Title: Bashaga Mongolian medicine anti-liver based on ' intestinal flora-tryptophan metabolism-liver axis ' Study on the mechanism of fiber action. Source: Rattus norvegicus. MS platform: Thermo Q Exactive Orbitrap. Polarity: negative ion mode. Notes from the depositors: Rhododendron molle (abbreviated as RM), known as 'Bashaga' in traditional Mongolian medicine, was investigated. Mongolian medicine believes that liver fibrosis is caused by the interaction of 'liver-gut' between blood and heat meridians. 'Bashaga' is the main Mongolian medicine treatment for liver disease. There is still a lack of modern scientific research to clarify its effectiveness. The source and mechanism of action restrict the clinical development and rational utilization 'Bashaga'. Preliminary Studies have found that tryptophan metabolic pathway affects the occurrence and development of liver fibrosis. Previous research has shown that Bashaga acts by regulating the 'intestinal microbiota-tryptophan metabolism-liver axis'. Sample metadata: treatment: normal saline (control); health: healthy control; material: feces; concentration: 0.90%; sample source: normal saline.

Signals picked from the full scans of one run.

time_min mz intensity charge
8.08 473.3274 1.1e5 -
8.08 440.1502 1.1e5 -
8.08 434.1339 6.2e4 -
8.08 462.0791 5.7e4 -
8.08 476.1458 5.5e4 -
8.08 485.3269 5.2e4 -
8.08 562.2239 4.5e4 -
8.08 475.3428 3.9e4 -
8.08 549.3794 2.7e4 -
8.08 332.1741 1.8e4 -
8.08 214.8740 1.5e4 -
8.12 455.2417 3.0e5 1
8.12 187.9280 7.8e4 -
8.12 439.2854 5.9e4 -
8.12 287.7984 3.3e4 -
8.12 461.3638 2.8e4 -
8.15 451.3429 1.5e5 -
8.15 601.4110 1.2e5 1
8.15 518.2500 1.1e5 -
8.15 596.1928 1.1e5 -
8.15 513.2526 6.1e4 -
8.15 581.2455 5.2e4 -
8.15 433.2960 3.4e4 -
8.15 489.3220 2.9e4 -
8.15 257.8563 2.8e4 -
8.15 174.8863 2.1e4 -
8.19 297.7332 3.4e5 -
8.19 295.7362 2.7e5 -
8.19 299.7303 1.7e5 1
8.19 277.1444 7.6e4 -
8.19 249.8918 5.0e4 -
8.19 116.9315 3.7e4 -
8.19 180.8303 3.6e4 -
8.19 340.8546 3.6e4 -
8.19 220.8341 3.2e4 -
8.19 709.4006 2.8e4 -
8.19 215.9934 2.5e4 -
8.23 568.2176 2.4e5 -
8.23 604.1946 2.0e5 -
8.23 606.1919 1.9e5 -
